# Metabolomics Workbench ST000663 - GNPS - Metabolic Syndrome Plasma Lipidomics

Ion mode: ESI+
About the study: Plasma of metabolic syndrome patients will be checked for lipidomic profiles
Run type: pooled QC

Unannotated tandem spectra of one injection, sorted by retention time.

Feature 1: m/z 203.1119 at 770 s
Ion m/z | 101.009 | 82.999 | 143.055 | 203.111 | 101.951 | 119.019 | 161.063 | 161.095 | 143.019 | 161.969 | 143.037 | 161.032 | 98.975 | 102.955 | 125.025 | 186.120 | 142.976 | 173.106 | 162.008 | 120.968 | 155.083 | 102.009 | 115.053 | 91.056
rel_int | 999 | 596 | 559 | 389 | 241 | 224 | 223 | 123 | 121 | 114 | 112 | 90 | 74 | 68 | 67 | 66 | 63 | 59 | 57 | 41 | 37 | 30 | 24 | 21

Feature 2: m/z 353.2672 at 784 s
Ion m/z | 232.921 | 292.929 | 250.932 | 292.857 | 262.091 | 149.024 | 232.978 | 128.952 | 293.050 | 102.128
rel_int | 999 | 545 | 448 | 424 | 344 | 302 | 270 | 201 | 182 | 179

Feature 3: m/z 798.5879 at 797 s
Ion m/z | 391.284 | 149.023 | 798.587 | 279.158 | 167.035 | 261.147 | 408.310 | 113.133
rel_int | 999 | 214 | 128 | 99 | 70 | 37 | 28 | 22

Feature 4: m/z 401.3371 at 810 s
Ion m/z | 401.340 | 88.114 | 289.067 | 341.090 | 296.958 | 383.327 | 59.064 | 280.933 | 340.982 | 298.952 | 89.116 | 341.196 | 227.063 | 269.104 | 365.316 | 339.153 | 102.126 | 157.103 | 340.929 | 340.966
rel_int | 999 | 197 | 127 | 74 | 63 | 57 | 45 | 43 | 43 | 42 | 37 | 27 | 26 | 20 | 16 | 13 | 10 | 9 | 9 | 9

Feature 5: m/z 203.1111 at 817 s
Ion m/z | 101.009 | 82.999 | 143.055 | 203.112 | 161.065 | 101.950 | 119.020 | 143.019 | 142.977 | 161.970 | 161.095 | 170.108 | 186.111 | 173.109 | 143.034 | 161.032 | 102.013 | 151.077 | 184.997 | 155.084 | 168.098 | 123.081 | 102.956 | 91.058 | 79.054 | 128.062 | 115.053 | 111.003
rel_int | 999 | 476 | 428 | 267 | 242 | 216 | 197 | 128 | 100 | 85 | 76 | 61 | 55 | 53 | 52 | 51 | 51 | 41 | 36 | 33 | 30 | 30 | 27 | 26 | 24 | 23 | 22 | 21

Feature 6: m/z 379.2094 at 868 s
Ion m/z | 214.953 | 258.963 | 149.023 | 256.961 | 256.999 | 319.010 | 232.968 | 198.957 | 275.011 | 172.943 | 276.976 | 282.874 | 379.210 | 274.992 | 258.979 | 318.948 | 296.964 | 318.977 | 276.964 | 88.114 | 196.945 | 318.993 | 300.999 | 276.937 | 274.973 | 232.955 | 98.974 | 257.971
rel_int | 999 | 685 | 456 | 347 | 221 | 199 | 190 | 185 | 174 | 172 | 164 | 132 | 115 | 109 | 105 | 94 | 90 | 70 | 65 | 61 | 55 | 47 | 45 | 44 | 43 | 40 | 33 | 21

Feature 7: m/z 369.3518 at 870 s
Ion m/z | 266.979 | 369.350 | 164.953 | 192.959 | 182.965 | 309.052 | 327.074 | 351.223 | 249.037 | 311.120 | 352.204 | 161.133 | 147.117
rel_int | 999 | 456 | 254 | 86 | 84 | 44 | 42 | 29 | 29 | 27 | 26 | 22 | 21

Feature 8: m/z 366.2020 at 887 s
Ion m/z | 279.093 | 88.113 | 366.200 | 201.046 | 325.148 | 313.243
rel_int | 999 | 440 | 163 | 143 | 26 | 21

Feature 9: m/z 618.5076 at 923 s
Ion m/z | 618.513 | 88.113 | 413.264 | 228.270 | 577.319 | 102.127
rel_int | 999 | 428 | 280 | 127 | 58 | 12

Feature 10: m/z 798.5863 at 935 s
Ion m/z | 391.284 | 149.023 | 798.583 | 279.159 | 167.034 | 738.399 | 261.147 | 408.312 | 113.133
rel_int | 999 | 213 | 117 | 91 | 79 | 33 | 31 | 28 | 23

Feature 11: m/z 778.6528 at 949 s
Ion m/z | 743.619 | 778.657 | 761.633 | 491.337 | 473.330 | 221.047 | 237.042 | 725.616 | 731.584 | 507.335 | 489.320 | 479.302 | 209.013 | 760.643 | 461.294 | 253.036
rel_int | 999 | 707 | 318 | 180 | 141 | 130 | 96 | 47 | 41 | 40 | 36 | 34 | 31 | 30 | 30 | 24

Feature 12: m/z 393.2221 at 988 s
Ion m/z | 149.023 | 150.027 | 151.028 | 272.940 | 167.034 | 168.036 | 280.160 | 169.040 | 281.169 | 350.930 | 71.086 | 333.021 | 333.000 | 128.955 | 113.132 | 57.073 | 333.129 | 286.979
rel_int | 999 | 857 | 467 | 113 | 105 | 101 | 58 | 53 | 40 | 37 | 37 | 35 | 33 | 28 | 28 | 27 | 25 | 24
